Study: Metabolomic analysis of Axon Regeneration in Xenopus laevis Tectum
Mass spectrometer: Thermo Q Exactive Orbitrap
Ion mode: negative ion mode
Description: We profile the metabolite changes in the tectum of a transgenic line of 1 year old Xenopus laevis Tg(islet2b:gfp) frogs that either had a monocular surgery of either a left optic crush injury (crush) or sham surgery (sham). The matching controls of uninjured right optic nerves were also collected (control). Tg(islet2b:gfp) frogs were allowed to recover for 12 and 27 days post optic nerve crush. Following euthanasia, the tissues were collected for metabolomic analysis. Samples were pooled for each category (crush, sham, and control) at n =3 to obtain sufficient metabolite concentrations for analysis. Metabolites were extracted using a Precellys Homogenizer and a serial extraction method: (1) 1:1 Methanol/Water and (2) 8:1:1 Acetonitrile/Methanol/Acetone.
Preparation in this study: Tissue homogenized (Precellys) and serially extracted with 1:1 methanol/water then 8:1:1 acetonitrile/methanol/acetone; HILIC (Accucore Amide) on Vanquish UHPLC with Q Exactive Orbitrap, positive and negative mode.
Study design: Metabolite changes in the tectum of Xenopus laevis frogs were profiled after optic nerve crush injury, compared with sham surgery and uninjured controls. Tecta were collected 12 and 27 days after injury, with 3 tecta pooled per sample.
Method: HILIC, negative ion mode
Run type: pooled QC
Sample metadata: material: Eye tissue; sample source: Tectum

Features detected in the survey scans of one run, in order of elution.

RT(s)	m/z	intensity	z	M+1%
801	411.6534	4.1e5	-	-
801	156.0559	3.3e5	-	-
801	415.6475	2.6e5	-	-
801	197.8027	2.3e5	-	-
801	434.5799	2.1e5	-	-
801	257.0531	1.6e5	-	-
801	409.6565	1.6e5	-	-
801	432.5827	1.4e5	-	-
801	417.6446	1.0e5	-	-
801	287.0847	9.1e4	-	-
801	164.8992	8.6e4	-	-
801	241.7580	7.1e4	-	-
801	469.7129	6.0e4	-	-
801	243.7552	5.4e4	-	-
801	239.7604	5.4e4	-	-
801	270.0654	4.8e4	-	-
803	140.9118	4.0e5	-	-
803	188.8970	2.6e5	-	-
803	142.9089	2.5e5	-	-
803	108.9008	2.1e5	-	-
804	119.0339	3.0e5	-	-
804	121.0284	2.9e5	1	9
804	105.0447	2.4e5	-	-
804	101.0596	9.1e4	-	-
806	106.0399	5.3e5	-	-
807	135.8938	8.0e4	-	-
808	286.0813	7.4e5	-	-
808	136.8610	6.9e5	-	-
808	221.8003	5.7e5	-	-
808	217.9626	5.2e5	-	-
808	125.8992	3.9e5	1	12
808	138.8592	3.6e5	-	-
808	416.6087	3.3e5	-	-
808	157.8718	3.2e5	-	-
808	420.6028	2.5e5	-	-
808	197.8122	1.9e5	-	-
808	436.5768	1.3e5	-	-
808	136.1065	1.2e5	-	-
808	202.8022	8.8e4	-	-
808	173.9724	8.8e4	-	-
808	139.8961	6.7e4	-	-
808	192.9581	6.6e4	-	-
808	336.0783	5.3e4	-	-
809	196.8109	4.8e5	1	8
809	142.9742	6.6e4	-	-
810	134.8937	5.9e5	-	-
810	83.0238	5.2e5	-	-
810	142.9089	2.7e5	-	-
810	130.9563	2.6e5	-	-
810	114.9330	9.1e4	-	-
810	216.8535	7.0e4	-	-
810	163.8965	5.7e4	-	-
810	218.8004	5.4e4	-	-
811	140.9118	4.7e5	-	-
811	108.9008	2.6e5	-	-
811	409.6565	1.7e5	-	-
811	195.8057	1.3e5	-	-
811	219.8451	8.0e4	-	-
812	116.0028	2.6e5	-	-
812	117.9999	1.8e5	-	-
812	172.8419	1.1e5	-	-
812	167.8359	9.0e4	-	-
812	99.0188	7.6e4	-	-
812	163.9879	7.5e4	-	-
812	199.0350	5.2e4	-	-
812	197.0380	5.2e4	-	-
812	74.9389	4.8e4	-	-
813	218.9596	1.2e6	-	-
813	223.7985	5.4e5	-	-
813	196.8109	4.8e5	1	8
813	105.9593	2.0e5	-	-
813	432.5826	1.6e5	-	-
813	197.8136	1.2e5	-	-
813	430.5857	5.4e4	-	-
814	188.8970	3.7e5	-	-
815	159.8444	8.7e5	-	-
815	101.0596	9.0e4	-	-
816	135.9120	5.8e4	-	-
816	181.8993	5.1e4	-	-
817	187.8605	6.8e5	-	-
817	158.8459	6.4e5	-	-
817	190.9280	4.7e5	-	-
817	194.9149	4.5e5	1	5
817	140.9852	4.3e5	-	-
817	184.8860	2.7e5	-	-
817	193.9180	2.0e5	-	-
817	434.5796	1.4e5	-	-
817	104.9527	1.1e5	-	-
817	142.9742	8.3e4	-	-
817	179.0555	4.9e4	-	-
818	130.9563	2.4e5	-	-
818	96.9589	9.2e4	-	-
818	168.9135	5.3e4	-	-
819	83.0238	3.9e5	-	-
819	82.9707	2.8e5	-	-
821	198.8080	8.8e5	1	13
821	158.8460	7.9e5	-	-
821	172.0636	9.8e4	-	-
821	293.0896	9.2e4	-	-
821	179.8397	7.3e4	-	-
821	445.6757	6.5e4	-	-
821	172.1106	6.3e4	-	-
821	172.0726	5.5e4	-	-
821	382.1639	5.3e4	-	-
821	259.0501	4.8e4	-	-
822	172.0841	4.1e5	-	-
822	138.8592	2.3e5	-	-
822	135.0749	2.1e5	-	-
822	225.7956	2.0e5	-	-
822	171.8703	8.3e4	-	-
822	217.0028	5.0e4	-	-
823	140.9118	6.2e5	-	-
823	142.9089	4.2e5	-	-
823	188.8970	3.8e5	-	-
823	82.9707	3.7e5	-	-
823	105.0447	2.6e5	-	-
823	195.8057	1.3e5	-	-
823	172.1178	5.2e4	-	-
825	108.9008	3.0e5	-	-
826	106.0399	7.5e5	-	-
826	142.9742	6.6e4	-	-
828	159.8444	1.1e6	-	-
828	144.9226	4.7e5	-	-
828	130.9563	2.8e5	-	-
828	153.8677	2.7e5	-	-
829	92.9268	9.1e5	-	-
829	196.8110	6.1e5	1	7
829	172.0833	5.8e5	-	-
829	172.0841	5.1e5	-	-
829	164.8386	3.8e5	-	-
829	190.8940	3.3e5	-	-
829	197.8122	2.1e5	-	-
829	195.8060	1.7e5	-	-
829	199.7996	9.3e4	-	-
830	99.0188	8.1e4	-	-
831	109.0396	1.1e5	-	-
831	84.0078	5.3e4	-	-
832	158.9383	9.3e5	-	-
832	136.8907	6.1e5	-	-
832	155.8648	3.9e5	-	-
832	116.0028	3.7e5	-	-
832	117.9276	3.5e5	-	-
832	117.9999	2.5e5	-	-
832	135.8938	2.4e5	-	-
832	72.9418	2.2e5	-	-
832	182.8788	2.0e5	-	-
832	99.9246	1.8e5	-	-
832	216.8535	1.7e5	-	-
832	145.9227	1.6e5	-	-
832	172.8419	1.6e5	-	-
832	116.9198	1.5e5	-	-
832	174.8389	1.5e5	-	-
832	114.9330	1.5e5	-	-
832	161.9128	1.1e5	-	-
832	132.8992	9.1e4	-	-
832	199.0350	8.6e4	-	-
832	163.9879	7.7e4	-	-
832	197.0380	7.6e4	-	-
832	163.8966	7.5e4	-	-
832	154.8679	7.2e4	-	-
832	194.9054	7.2e4	-	-
832	174.8863	6.4e4	-	-
832	176.8359	5.2e4	-	-
832	156.9438	5.1e4	-	-
833	140.9118	7.7e5	-	-
833	94.9239	6.2e5	-	-
833	142.9089	4.6e5	-	-
833	108.9008	4.1e5	-	-
833	190.8940	3.3e5	-	-
833	130.9563	3.3e5	-	-
833	182.0220	2.8e5	-	-
835	136.8622	9.0e5	-	-
835	204.9437	7.6e5	-	-
835	140.9852	4.1e5	-	-
835	172.0841	4.0e5	-	-
835	102.9556	2.3e5	-	-
835	142.9741	6.9e4	-	-
836	142.9089	3.5e5	-	-
836	197.8032	1.4e5	-	-
836	172.0642	6.6e4	-	-
838	102.9557	2.8e5	-	-
838	195.8154	8.7e4	-	-
838	219.8450	8.4e4	-	-
838	172.0569	5.7e4	-	-
839	134.8937	1.0e6	-	-
839	144.9226	5.6e5	-	-
839	83.0238	4.1e5	-	-
839	105.0447	3.2e5	-	-
839	167.8360	1.5e5	-	-
840	106.0399	8.1e5	-	-
840	143.1069	2.9e5	-	-
841	108.9008	3.8e5	-	-
842	188.8970	5.0e5	-	-
843	198.8080	7.0e5	-	-
843	172.0833	4.9e5	-	-
843	142.9089	4.5e5	-	-
843	172.0842	3.6e5	-	-
843	142.9741	7.3e4	-	-
844	92.9268	1.1e6	-	-
845	89.0232	8.8e5	-	-
845	135.0749	4.5e5	-	-
845	129.0547	2.2e5	-	-
845	75.0075	1.9e5	-	-
845	87.0075	1.2e5	-	-
845	117.0546	5.3e4	-	-
845	162.0859	5.1e4	-	-
845	103.0389	4.8e4	-	-
847	136.8622	9.6e5	-	-
847	127.0003	6.2e5	-	-
847	106.0398	3.5e5	1	7
847	136.8610	3.4e5	-	-
847	102.9557	2.7e5	-	-
848	92.9268	1.1e6	-	-
848	142.9089	4.5e5	-	-
848	197.8119	1.6e5	-	-
851	156.0559	2.4e5	-	-
851	197.8026	2.3e5	-	-
851	254.9267	5.0e4	-	-
851	172.0966	4.8e4	-	-
852	134.8937	1.0e6	-	-
852	115.9196	5.8e5	-	-
852	144.9225	5.3e5	-	-
852	136.8907	3.1e5	-	-
852	135.8938	1.1e5	-	-
852	216.8535	9.2e4	-	-
852	132.8992	6.4e4	-	-
852	99.9246	5.6e4	-	-
852	145.9227	5.0e4	-	-
853	80.9736	1.1e6	-	-
853	188.8970	8.3e5	-	-
853	190.8941	5.5e5	-	-
853	172.0833	4.7e5	-	-
853	153.8677	3.4e5	-	-
853	155.8648	2.2e5	-	-
853	70.9448	2.2e5	-	-
853	167.8359	2.0e5	-	-
853	172.0566	6.1e4	-	-
854	195.8039	7.8e4	-	-
855	127.0003	7.3e5	-	-
855	158.8460	6.9e5	-	-
855	196.8110	6.9e5	-	-
855	221.8004	4.6e5	-	-
855	223.7985	3.9e5	-	-
855	157.8717	2.4e5	-	-
855	225.7957	2.3e5	-	-
855	138.8593	1.7e5	-	-
855	199.7995	1.0e5	-	-
855	413.6503	8.4e4	-	-
855	142.9743	8.1e4	-	-
855	227.7936	6.6e4	-	-
856	172.0840	3.8e5	-	-
856	172.0268	5.1e4	-	-
857	134.8937	8.2e5	-	-
858	130.9563	3.6e5	-	-
858	167.8360	1.9e5	-	-
859	92.9268	1.2e6	-	-
859	94.9239	8.1e5	-	-
859	108.9008	4.9e5	-	-
859	140.9852	3.4e5	-	-
859	101.0596	1.2e5	-	-
859	144.8688	1.0e5	-	-
859	197.8160	5.8e4	-	-
861	136.8907	5.8e5	-	-
861	115.9196	5.7e5	-	-
861	144.9225	5.2e5	-	-
861	83.0238	3.2e5	-	-
862	221.8004	4.1e5	-	-
862	223.7984	3.4e5	1	13
862	196.0723	1.7e5	-	-
862	199.7997	1.3e5	-	-
862	411.6535	7.1e4	-	-
862	239.7604	6.4e4	-	-
862	118.9685	6.2e4	-	-
862	300.0316	5.8e4	-	-
862	243.7553	5.4e4	-	-
863	136.8622	1.1e6	-	-
863	172.0842	1.1e6	-	-
863	155.8734	8.8e5	-	-
863	163.8385	8.3e5	-	-
863	172.0834	7.9e5	-	-
863	127.0003	7.7e5	-	-
863	125.8993	7.0e5	-	-
863	125.8982	5.6e5	-	-
863	156.0559	5.1e5	-	-
863	166.8325	4.7e5	-	-
863	205.8394	4.2e5	-	-
863	187.8605	3.7e5	-	-
863	250.1118	3.6e5	-	-
863	381.1606	3.6e5	1	26
863	207.8365	3.3e5	-	-
863	136.8610	3.3e5	-	-
863	127.8964	2.8e5	-	-
863	102.9557	2.6e5	-	-
863	135.9701	2.1e5	-	-
863	222.0802	1.9e5	-	-
863	257.0531	1.9e5	-	-
863	236.0959	1.9e5	1	19
863	157.8703	1.7e5	-	-
863	105.9593	1.6e5	-	-
863	232.9753	1.5e5	-	-
863	116.9714	1.4e5	-	-
863	183.8890	1.4e5	-	-
863	231.9785	1.3e5	-	-
863	219.8451	1.3e5	-	-
863	181.8370	1.2e5	-	-
863	146.9076	1.2e5	-	-
863	209.8334	1.1e5	-	-
863	220.8142	1.1e5	-	-
863	252.1089	1.1e5	-	-
863	179.8398	1.0e5	-	-
863	142.9741	1.0e5	-	-
863	293.0896	9.8e4	-	-
863	188.8607	9.5e4	-	-
863	241.7580	8.7e4	-	-
863	221.8421	8.7e4	-	-
863	209.0615	8.5e4	-	-
863	284.0811	7.0e4	-	-
863	336.0783	6.5e4	-	-
863	439.6847	5.9e4	-	-
863	148.9058	5.9e4	-	-
863	216.1414	5.3e4	-	-
863	153.9914	5.1e4	-	-
864	217.8035	8.6e4	-	-
865	173.0943	1.0e5	-	-
865	101.0596	8.4e4	-	-
866	134.8937	1.0e6	-	-
866	158.9383	5.9e5	-	-
866	108.9008	5.2e5	-	-
866	144.9226	5.0e5	-	-
866	82.9707	3.9e5	-	-
866	136.8907	2.9e5	-	-
866	118.9256	6.1e4	-	-
866	287.9946	4.9e4	-	-
867	188.8970	1.1e6	-	-
867	182.0220	3.8e5	-	-
867	167.8360	3.0e5	-	-
867	174.8389	1.6e5	-	-
868	140.9118	1.1e6	-	-
868	94.9239	8.2e5	-	-
868	198.8080	7.6e5	-	-
868	157.8718	1.6e5	-	-
868	226.8161	5.9e4	-	-
868	172.1170	4.8e4	-	-
870	156.0559	3.3e5	-	-
870	219.8451	1.4e5	-	-
870	171.8314	1.4e5	-	-
870	213.8795	9.7e4	-	-
870	172.1098	8.3e4	-	-
871	84.0078	6.3e4	-	-
873	106.0399	8.4e5	-	-
873	83.0238	4.7e5	-	-
873	126.9039	7.0e4	-	-
873	99.0188	6.3e4	-	-
874	136.8907	6.9e5	-	-
874	82.9707	4.4e5	-	-
874	216.8536	1.3e5	-	-
875	140.9119	1.1e6	-	-
875	190.8941	1.0e6	-	-
875	115.9196	7.8e5	-	-
875	142.9089	7.1e5	-	-
875	144.9225	6.4e5	-	-
875	153.8677	6.3e5	-	-
875	167.9311	5.5e5	-	-
875	182.0220	4.0e5	-	-
875	130.9563	4.0e5	-	-
875	105.0447	3.9e5	-	-
875	172.8419	2.9e5	-	-
875	174.8389	2.9e5	-	-
875	135.9700	2.5e5	-	-
875	135.8938	2.5e5	-	-
875	166.9148	1.4e5	-	-
875	213.8795	1.4e5	-	-
875	219.8451	1.3e5	-	-
875	172.0644	1.1e5	-	-
875	194.9054	1.0e5	-	-
875	176.8358	9.8e4	-	-
875	132.9225	7.5e4	-	-
876	199.7994	7.3e4	-	-
878	188.8970	9.8e5	-	-
878	134.8651	8.2e5	-	-
878	164.8387	6.3e5	-	-
878	108.9008	6.0e5	-	-
878	127.0003	5.5e5	-	-
878	156.0559	2.4e5	-	-
878	197.8033	1.6e5	-	-
878	168.8568	1.3e5	-	-
878	219.8006	1.0e5	-	-
878	210.8419	8.7e4	-	-
878	165.8368	5.5e4	-	-
878	277.7597	5.0e4	-	-
879	172.0904	5.9e5	-	-
879	195.8175	5.0e4	-	-
880	158.9383	1.2e6	-	-
880	117.9276	3.0e5	-	-
880	70.9448	2.9e5	-	-
880	182.8788	1.9e5	-	-
880	166.9149	1.7e5	-	-
880	114.9329	1.3e5	-	-
880	132.8992	1.2e5	-	-
880	168.9119	1.1e5	-	-
